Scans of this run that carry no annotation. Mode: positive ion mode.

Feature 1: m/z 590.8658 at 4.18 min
**tall (above 40% of base peak)** 133.0866, 177.1127, 337.1025, 365.1330
**medium (10-40%)** 89.0606, 221.1385, 265.1590, 277.1076, 277.1320, 279.1565, 338.1115, 589.3146
**short (below 10%)** 87.0460, 145.0843, 157.0856, 166.0902, 176.0991, 219.1137, 249.1080, 249.1439, 271.1556, 289.1616, 350.1864, 352.1411, 366.1307, 367.9725, 393.2153, 402.0138, 409.1455, 413.3363, 451.0853, 458.7201, 460.6776, 468.2388, 513.0554, 527.2562

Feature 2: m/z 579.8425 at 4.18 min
**tall (above 40% of base peak)** 263.0896, 337.1045
**medium (10-40%)** 133.0844, 134.0913, 177.1101, 264.0927, 267.1567, 338.1038, 365.1350, 366.1371, 367.1393
**short (below 10%)** 143.0850, 188.1051, 210.1192, 231.0666, 233.0794, 263.0587, 263.1296, 267.1276, 268.1205, 268.1664, 283.1715, 295.1651, 314.1593, 353.2188, 368.1746, 386.9951, 412.1714, 424.4005, 434.1283, 448.1390, 493.0533, 496.6704, 497.1890, 557.7410, 568.3278

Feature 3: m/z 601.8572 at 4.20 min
**tall (above 40% of base peak)** 365.1330
**medium (10-40%)** 89.0606, 133.0872, 166.0917, 177.1100, 221.1402, 261.1088, 337.1068, 407.0503
**short (below 10%)** 102.0663, 129.0535, 132.0753, 134.0952, 144.0777, 155.0939, 179.0699, 199.0924, 199.1237, 221.0771, 229.0539, 240.1479, 263.0853, 288.0780, 291.1517, 338.1081, 366.1366, 395.1309, 397.2189, 398.1557, 421.1887, 463.1892, 513.1957, 547.0804, 551.3097, 569.2981, 598.1152

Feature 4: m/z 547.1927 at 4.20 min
**tall (above 40% of base peak)** 337.1029
**medium (10-40%)** 233.0757, 338.1059
**short (below 10%)** 234.0800, 277.1031, 279.1589, 337.1981, 339.1092

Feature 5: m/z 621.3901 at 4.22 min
**tall (above 40% of base peak)** 277.1042
**medium (10-40%)** 133.0867, 177.1101, 232.1276, 278.1082, 279.1688, 281.1472, 283.1674, 309.1891, 311.1465, 337.1034, 365.1372
**short (below 10%)** 89.0586, 102.0648, 117.0921, 144.0080, 175.0734, 178.1195, 188.1037, 221.1379, 283.0294, 305.1425, 309.1660, 327.1956, 363.1350, 363.2413, 366.1291, 366.1553, 376.9541, 379.0688, 494.3012, 498.1303, 540.7237, 546.3472, 606.3819, 619.3363

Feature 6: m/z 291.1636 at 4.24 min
**tall (above 40% of base peak)** 193.0909
**medium (10-40%)** 175.0825, 194.0903, 195.0892, 209.0682, 231.1063, 273.1503
**short (below 10%)** 97.0645, 105.0340, 105.0693, 108.0803, 113.0477, 130.0759, 151.0267, 157.0684, 159.0690, 173.0449, 175.1122, 176.0854, 179.0004, 181.0295, 191.0525, 196.0986, 202.0186, 208.0215, 211.0694, 213.1023, 218.1092, 224.0681, 227.0769, 232.1080, 233.0235, 237.1271, 255.1440, 269.0584, 274.1951

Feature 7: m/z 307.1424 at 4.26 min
**tall (above 40% of base peak)** 209.0692
**medium (10-40%)** 173.0477, 191.0595
**short (below 10%)** 71.9521, 91.0539, 99.0442, 100.9927, 105.0678, 112.9911, 119.0269, 133.9224, 141.0698, 145.0148, 146.9979, 147.1145, 153.0764, 155.0400, 161.0088, 181.0332, 182.9909, 190.0479, 192.0534, 193.0876, 199.0507, 207.8639, 209.1228, 209.1368, 210.0723, 211.0710, 211.1170, 215.0220, 227.0794, 288.1938, 291.0537, 291.1667, 307.1451

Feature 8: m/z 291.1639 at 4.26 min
**tall (above 40% of base peak)** 193.0915
**medium (10-40%)** 175.0817, 194.0934, 195.0873, 209.0693, 273.1534
**short (below 10%)** 94.0748, 100.9919, 117.0690, 121.0889, 125.0587, 139.0582, 140.0618, 149.0228, 157.0735, 159.0644, 167.0673, 169.0574, 171.0446, 173.0003, 173.0472, 176.0851, 177.0776, 191.0623, 214.0994, 215.0206, 219.1136, 231.1061, 237.1375, 243.0929, 255.1418, 256.1463, 265.1221, 271.0863, 274.1606, 275.1478

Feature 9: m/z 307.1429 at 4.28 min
**tall (above 40% of base peak)** 209.0693
**medium (10-40%)** 155.0372, 173.0485, 191.0585
**short (below 10%)** 84.9593, 95.0469, 122.0587, 123.1172, 143.0873, 149.0298, 150.0201, 151.0290, 155.0601, 156.0252, 160.9900, 161.0442, 163.0224, 165.0090, 167.0682, 180.0384, 180.1187, 181.0440, 183.1196, 189.0863, 193.0539, 195.8727, 199.0444, 201.0603, 210.0751, 211.0573, 218.8652, 227.0834, 234.8892, 248.0793, 264.9289, 302.1252

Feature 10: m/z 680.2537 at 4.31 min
**tall (above 40% of base peak)** 337.1037, 365.1359
**medium (10-40%)** 366.1387
**short (below 10%)** 233.0775, 253.0743, 338.1057, 339.1041, 363.1717, 365.2175, 367.1416, 367.2005, 677.8680

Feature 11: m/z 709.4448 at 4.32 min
**tall (above 40% of base peak)** 365.1348
**medium (10-40%)** 133.0858, 366.1404
**short (below 10%)** 123.0501, 144.0945, 149.0575, 175.0883, 219.1424, 239.1387, 243.1533, 315.6668, 329.0930, 337.1033, 369.2206, 375.1420, 400.1004, 422.0878, 424.2345, 437.2274, 450.2638, 459.0887, 460.0863, 465.4129, 466.1349, 472.2853, 492.1380, 499.7739, 500.2941, 515.5286, 517.7939, 525.2923, 531.1454, 548.5926, 643.6631, 706.4045, 709.4395

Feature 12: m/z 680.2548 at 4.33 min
**tall (above 40% of base peak)** 337.1039, 365.1347
**medium (10-40%)** 338.1064, 366.1402
**short (below 10%)** 243.0993, 337.0663, 337.1681, 364.1978, 365.2068, 366.1955, 367.1359, 367.2201, 427.0427, 457.0361, 500.0454

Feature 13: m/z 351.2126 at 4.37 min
**tall (above 40% of base peak)** 351.2127
**medium (10-40%)** 215.0188, 333.2076, 349.1958
**short (below 10%)** 84.9607, 98.9911, 105.0328, 134.1016, 137.0582, 145.1055, 175.0404, 176.0821, 177.0490, 177.0867, 178.9992, 189.0608, 195.0894, 197.0318, 199.0405, 201.0704, 204.0910, 205.1267, 215.0625, 217.0143, 221.1105, 223.0558, 225.0513, 231.1103, 233.0305, 248.9484, 269.0450, 269.0990, 273.1665, 274.9425, 297.2159, 334.2082

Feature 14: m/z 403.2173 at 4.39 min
**tall (above 40% of base peak)** 199.0443, 205.1279, 231.1077, 341.2178
**medium (10-40%)** 95.0870, 105.0359, 107.0485, 109.1011, 149.0614, 160.9946, 168.0451, 177.0964, 181.0350, 189.0425, 189.1013, 193.0437, 193.0719, 197.0098, 198.0907, 201.0763, 206.1279, 213.0946, 215.0220, 225.0604, 229.0722, 229.1064, 247.0846, 249.0866, 249.1157, 254.1220, 267.0505, 269.0887, 279.0612, 280.9365, 331.2010, 342.2259

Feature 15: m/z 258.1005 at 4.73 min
**tall (above 40% of base peak)** 105.0331
**medium (10-40%)** 106.0362, 160.9898, 163.0746, 215.0195
**short (below 10%)** 77.0392, 93.0707, 99.0426, 100.9921, 105.0776, 123.0749, 124.0487, 124.9903, 130.0032, 137.0614, 137.0856, 139.0505, 147.0563, 153.0058, 159.0522, 163.0026, 165.0382, 165.0940, 167.9600, 170.0484, 179.0003, 190.0768, 197.0112, 199.0457, 211.0867, 215.0558, 215.1249, 216.0224, 234.0648, 237.1030, 255.0497

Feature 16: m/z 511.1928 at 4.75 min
**tall (above 40% of base peak)** 511.1935
**medium (10-40%)** 261.1047
**short (below 10%)** 77.0417, 105.0397, 137.0717, 139.0426, 163.0441, 172.1297, 176.0310, 185.0372, 217.1012, 233.0756, 237.0236, 238.1319, 239.0942, 244.0783, 247.1229, 254.1066, 273.1393, 275.1421, 279.1167, 283.1577, 291.9481, 313.1054, 334.1090, 337.1899, 348.1331, 365.9828, 370.9782, 386.1145, 412.2458, 415.0550, 479.2683, 481.2498, 495.1666, 509.4422

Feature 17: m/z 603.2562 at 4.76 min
**tall (above 40% of base peak)** 365.1346
**medium (10-40%)** 261.1091, 366.1372
**short (below 10%)** 125.0357, 161.0039, 163.0720, 197.0741, 211.0600, 215.0266, 216.9137, 217.1201, 223.0494, 229.0924, 243.0963, 244.1010, 263.0937, 265.1704, 282.2412, 289.1412, 290.1422, 296.1512, 309.1400, 335.1736, 337.1034, 341.0846, 352.2205, 355.1388, 363.1800, 365.2229, 367.1397, 369.2337, 390.0675, 409.0703, 422.8059, 464.9221, 494.7707

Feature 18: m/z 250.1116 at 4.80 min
**tall (above 40% of base peak)** 105.0341, 199.0449, 239.0758
**medium (10-40%)** 99.0292, 135.0509, 181.0348, 200.0463, 201.0436, 203.0520, 221.0663, 222.0664, 241.0773
**short (below 10%)** 104.8767, 106.0387, 115.0250, 117.0430, 118.0397, 133.0362, 136.0507, 136.0849, 145.0809, 155.0389, 159.0654, 163.0253, 163.0743, 165.0432, 175.0828, 181.0813, 182.0405, 204.0603, 205.0507, 207.1313, 213.0544, 215.0217, 237.0605, 240.0762

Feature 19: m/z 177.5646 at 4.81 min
**tall (above 40% of base peak)** 105.0333
**medium (10-40%)** 112.9925, 115.0122, 133.0171, 151.0308
**short (below 10%)** 77.0387, 91.0679, 92.0718, 97.9670, 98.9720, 106.0225, 107.0398, 117.9768, 134.1002, 148.8676, 148.9897, 149.0128, 150.0170, 153.0066, 167.0222, 171.1213, 172.0249, 175.9833

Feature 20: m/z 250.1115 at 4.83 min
**tall (above 40% of base peak)** 105.0329, 199.0449, 239.0759
**medium (10-40%)** 135.0509, 137.0497, 163.0244, 163.0760, 181.0354, 200.0487, 201.0458, 221.0649, 223.0648, 240.0775, 241.0760
**short (below 10%)** 95.0175, 99.0279, 101.0272, 106.0381, 117.0383, 119.0349, 128.9837, 133.0342, 136.0468, 152.0477, 157.0706, 159.0585, 171.0460, 173.0175, 175.0877, 183.0297, 193.0222, 197.0119, 203.0519, 215.0186, 222.0742, 235.0479

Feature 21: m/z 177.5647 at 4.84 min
**tall (above 40% of base peak)** 105.0325
**medium (10-40%)** 112.9909, 133.0176, 149.0146, 151.0277
**short (below 10%)** 77.0383, 91.0543, 95.0509, 95.0847, 99.0428, 106.0359, 113.9980, 115.0071, 116.9864, 119.0820, 121.0873, 124.0333, 130.9991, 136.0498, 138.0886, 143.0543, 146.0715, 147.0466, 150.0183, 153.0043, 157.9527, 160.1192, 167.0227, 167.0396

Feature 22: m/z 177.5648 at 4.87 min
**tall (above 40% of base peak)** 105.0339
**medium (10-40%)** 115.0059, 131.0039, 133.0165
**short (below 10%)** 77.0397, 84.9599, 95.0460, 96.9957, 97.9533, 105.0670, 106.0403, 112.9897, 115.0210, 120.0848, 123.0432, 130.9755, 132.0047, 134.0147, 134.0869, 135.0242, 138.0915, 139.9568, 142.0199, 149.0120, 151.0235, 160.9890, 163.0327, 163.9828, 166.9821, 167.0202, 173.0280

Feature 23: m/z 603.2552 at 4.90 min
**tall (above 40% of base peak)** 365.1342
**medium (10-40%)** 261.1087, 366.1364
**short (below 10%)** 241.0769, 243.0992, 262.1123, 295.0844, 313.0934, 365.2001, 367.1349, 368.1429, 385.1872

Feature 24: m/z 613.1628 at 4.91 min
**tall (above 40% of base peak)** 375.0415, 393.0500
**medium (10-40%)** 271.0157, 295.0836, 313.0952, 394.0540
**short (below 10%)** 165.1306, 177.0351, 234.9910, 247.1330, 253.0025, 261.1115, 289.0264, 294.9729, 296.0978, 297.1421, 299.1082, 313.0137, 314.0992, 315.0171, 315.0872, 329.0871, 330.0865, 337.0380, 353.0411, 354.0225, 355.0410, 364.0641, 373.0602, 375.2060, 376.0508, 391.0716, 395.0544, 419.1721, 456.1154, 611.3278

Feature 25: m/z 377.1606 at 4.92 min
**tall (above 40% of base peak)** 197.0818, 215.0224, 258.1008, 295.0849, 313.0945
**medium (10-40%)** 105.0331, 160.9901, 178.9994, 197.0113, 206.0889, 209.0658, 277.0722, 296.0863
**short (below 10%)** 136.0667, 145.0679, 157.0509, 163.0750, 189.0444, 191.0565, 198.0143, 200.0601, 207.0909, 216.0243, 231.0891, 233.0321, 237.0435, 249.0998, 255.0533, 259.1031, 260.0993, 278.0765, 289.1261, 301.0407, 307.1415, 314.0963, 319.0515

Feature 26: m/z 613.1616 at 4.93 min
**tall (above 40% of base peak)** 375.0438, 393.0520
**medium (10-40%)** 261.1076, 271.0163, 373.0728, 375.2098, 376.0400, 377.1878, 387.2002, 394.0527
**short (below 10%)** 84.0473, 105.0316, 163.0775, 167.0704, 203.0561, 223.0557, 247.0889, 255.0510, 270.2413, 277.0703, 282.1271, 295.0818, 297.1294, 313.0939, 315.0201, 329.0743, 337.1938, 354.0573, 369.1913, 375.1743, 376.2050, 379.1461, 391.0996, 396.0598, 457.0907, 459.1531

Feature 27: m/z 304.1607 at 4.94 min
**tall (above 40% of base peak)** 199.0433, 215.0218, 263.0784
**medium (10-40%)** 105.0340, 133.0164, 160.9869, 179.0096, 181.0282, 197.0122, 203.0560, 209.0702, 211.0633, 217.0672, 219.0940, 229.0763, 231.0925, 233.0311, 239.0757, 247.0831, 251.0905, 253.1045, 265.0934, 269.1048, 271.1201, 279.1079, 281.0897, 287.1130, 295.0820
**short (below 10%)** 135.0471, 149.0636, 160.1155, 181.0461, 181.1122, 192.0621, 195.0723, 261.1004

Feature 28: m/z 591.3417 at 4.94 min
**tall (above 40% of base peak)** 261.1086, 353.2263
**medium (10-40%)** 262.1128, 335.2084, 354.2279, 371.2269, 372.2314
**short (below 10%)** 109.0700, 187.1503, 213.0985, 231.1071, 235.1181, 245.1223, 260.1186, 263.1182, 267.1477, 271.1397, 273.1338, 317.1966, 318.1926, 319.2026, 333.1183, 336.2069, 337.1010, 337.2034, 338.2021, 350.1770, 351.2155, 355.2199, 356.2129, 358.1080, 365.1371, 369.1904, 373.2276, 387.2152, 591.3489

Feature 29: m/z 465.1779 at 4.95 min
**tall (above 40% of base peak)** 197.0122, 215.0213
**medium (10-40%)** 179.0019, 233.0349, 369.1957, 387.2060
**short (below 10%)** 105.0347, 109.0990, 139.0799, 157.0254, 160.9939, 163.0818, 163.1092, 167.0006, 176.0825, 183.1386, 198.0137, 215.0562, 220.1023, 247.0878, 252.0885, 261.1019, 262.1148, 269.1056, 270.1346, 273.1426, 295.0916, 307.0871, 313.1086, 335.2007, 343.1435, 351.1794, 388.2029, 447.1726, 463.2914, 465.1803

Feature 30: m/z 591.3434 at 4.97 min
**tall (above 40% of base peak)** 261.1094, 353.2285
**medium (10-40%)** 335.2115, 354.2300, 371.2267, 372.2340
**short (below 10%)** 147.0869, 183.0949, 214.1060, 217.0991, 231.1095, 233.0718, 247.0454, 253.1012, 255.0508, 259.0903, 262.1103, 277.1403, 281.1101, 285.0748, 288.1087, 293.0878, 303.1103, 306.1064, 319.0312, 337.1055, 350.2020, 351.1721, 351.2154, 355.2310, 359.0533, 365.1357, 373.2354, 387.1761, 387.2090, 541.1247

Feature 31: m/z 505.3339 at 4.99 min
**tall (above 40% of base peak)** 267.1581, 505.3314
**medium (10-40%)** 215.0199, 261.1041, 265.1330
**short (below 10%)** 80.0575, 86.0937, 107.0845, 145.0119, 149.0585, 149.0927, 160.9758, 177.0863, 195.0495, 233.0751, 234.1095, 245.0761, 253.1269, 259.0947, 260.0970, 262.1205, 265.1783, 268.1623, 292.2315, 293.1750, 295.0819, 300.1266, 301.1030, 339.9641, 350.2643, 365.1335, 387.2079, 407.2058, 411.9767, 423.2393, 440.9706

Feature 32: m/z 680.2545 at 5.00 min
**tall (above 40% of base peak)** 337.1033, 365.1348
**medium (10-40%)** 366.1396
**short (below 10%)** 119.0826, 135.0800, 151.0764, 163.0730, 185.1308, 195.1458, 231.1130, 255.1368, 261.0526, 302.1126, 338.1048, 339.1054, 349.2038, 351.2038, 353.2234, 367.1422, 369.1945, 378.9379, 384.9630, 387.2171, 443.1863, 445.2332, 451.0194, 473.3113, 623.1636

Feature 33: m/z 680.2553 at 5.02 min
**tall (above 40% of base peak)** 337.1035, 365.1338
**medium (10-40%)** 366.1372
**short (below 10%)** 105.0686, 143.0874, 243.0961, 245.1003, 250.1039, 276.1535, 289.1728, 337.1720, 338.1054, 339.1136, 345.1710, 351.2137, 353.2255, 365.3923, 367.1477, 367.2164, 387.2101, 414.4996, 446.2721, 677.3245

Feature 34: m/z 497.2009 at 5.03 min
**tall (above 40% of base peak)** 261.1096
**medium (10-40%)** 259.0938, 437.1750, 497.1954
**short (below 10%)** 109.0277, 115.0569, 117.0731, 142.0784, 171.1504, 173.1281, 175.1161, 177.9887, 194.0411, 197.0657, 235.1328, 257.1139, 260.0939, 261.2414, 262.1163, 275.0907, 301.0978, 305.1305, 317.1324, 331.2184, 365.1409, 368.9309, 377.1677, 377.2209, 378.1694, 399.0328, 419.9154, 438.0842, 438.1747, 461.0325, 478.2676, 495.2765

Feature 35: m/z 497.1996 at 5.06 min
**tall (above 40% of base peak)** 261.1078
**medium (10-40%)** 259.0894, 262.1114, 437.1752
**short (below 10%)** 91.0529, 95.0537, 105.0290, 131.0823, 132.0932, 160.9924, 163.0256, 175.1086, 175.1447, 189.0459, 233.0661, 235.1354, 249.1371, 257.1122, 260.0983, 263.1630, 277.0618, 283.1437, 291.9952, 294.1356, 313.1885, 317.1355, 337.1028, 338.1030, 377.1527, 378.1566, 402.1541, 414.1181, 434.2015, 437.1359, 438.1678, 497.1994

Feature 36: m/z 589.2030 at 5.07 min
**tall (above 40% of base peak)** 275.0877, 337.1026
**medium (10-40%)** 338.1079
**short (below 10%)** 142.9530, 169.1021, 178.0644, 216.9048, 231.1088, 243.1045, 251.0724, 261.1071, 262.0658, 276.0941, 277.0976, 277.7144, 290.1361, 293.1384, 293.1777, 335.1898, 339.1074, 342.8906, 351.1743, 352.2016, 353.2262, 365.1340, 375.7231, 377.1513, 398.9926, 417.1564, 447.9126, 472.1170, 491.0046, 503.1407, 511.2508, 565.0352, 571.3255

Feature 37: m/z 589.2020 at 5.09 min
**tall (above 40% of base peak)** 337.1037
**medium (10-40%)** 259.0940, 275.0846, 338.1058
**short (below 10%)** 112.0392, 113.0613, 164.9216, 169.1255, 177.1314, 178.9948, 215.0233, 293.1218, 295.1529, 305.1650, 331.1639, 335.9103, 336.6667, 337.1692, 337.2055, 342.0191, 351.1895, 365.1362, 366.1379, 367.1094, 376.8914, 402.2393, 415.2581, 427.0957, 428.0129, 453.1943, 455.0677, 484.0278, 512.2225, 522.9377, 527.1140, 533.7396

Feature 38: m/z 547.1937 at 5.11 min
**tall (above 40% of base peak)** 337.1040
**medium (10-40%)** 233.0781, 338.1072
**short (below 10%)** 137.0567, 139.0955, 163.0710, 164.9192, 181.0923, 187.0260, 197.0147, 203.0044, 240.0997, 251.0855, 272.0573, 275.0902, 292.9209, 307.0992, 307.1519, 309.1302, 309.2007, 317.1223, 320.9906, 330.1509, 335.1890, 339.1071, 349.1569, 351.0439, 359.2588, 376.0570, 392.2453, 398.8753, 411.0665, 411.1743, 426.1324, 511.2137, 532.5255

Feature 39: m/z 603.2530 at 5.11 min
**tall (above 40% of base peak)** 259.0928, 365.1346
**medium (10-40%)** 261.1086, 366.1404
**short (below 10%)** 101.0601, 149.0577, 178.9971, 181.0477, 198.1376, 225.1103, 233.0802, 237.0580, 243.0967, 257.8640, 260.0936, 291.1545, 291.1971, 310.1683, 327.1229, 327.9353, 331.1303, 337.1015, 338.1142, 339.1321, 365.0721, 365.3194, 367.1387, 369.0891, 369.1462, 391.0733, 392.0584, 435.9611, 449.0790, 539.1649, 544.7196, 556.2769

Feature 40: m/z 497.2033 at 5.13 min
**tall (above 40% of base peak)** 259.0935, 261.1088
**medium (10-40%)** 235.1325, 260.0952, 262.1129
**short (below 10%)** 133.0993, 150.0600, 161.0917, 164.0804, 175.1146, 202.1103, 232.0714, 259.1503, 261.8600, 263.1550, 264.1253, 267.0386, 277.1122, 292.0541, 295.1062, 305.1469, 318.1386, 333.1626, 337.0994, 343.0885, 355.1035, 362.1290, 364.9940, 377.1499, 378.1529, 379.1586, 411.9210, 429.0556, 437.1766, 438.1930, 459.1964

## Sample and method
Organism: Homo sapiens
Acquired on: maXis
Study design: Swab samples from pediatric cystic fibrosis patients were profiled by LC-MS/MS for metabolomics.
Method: maXis LC-MS/MS
Clinical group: pediatric cystic fibrosis
Data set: Pediatric CF samples
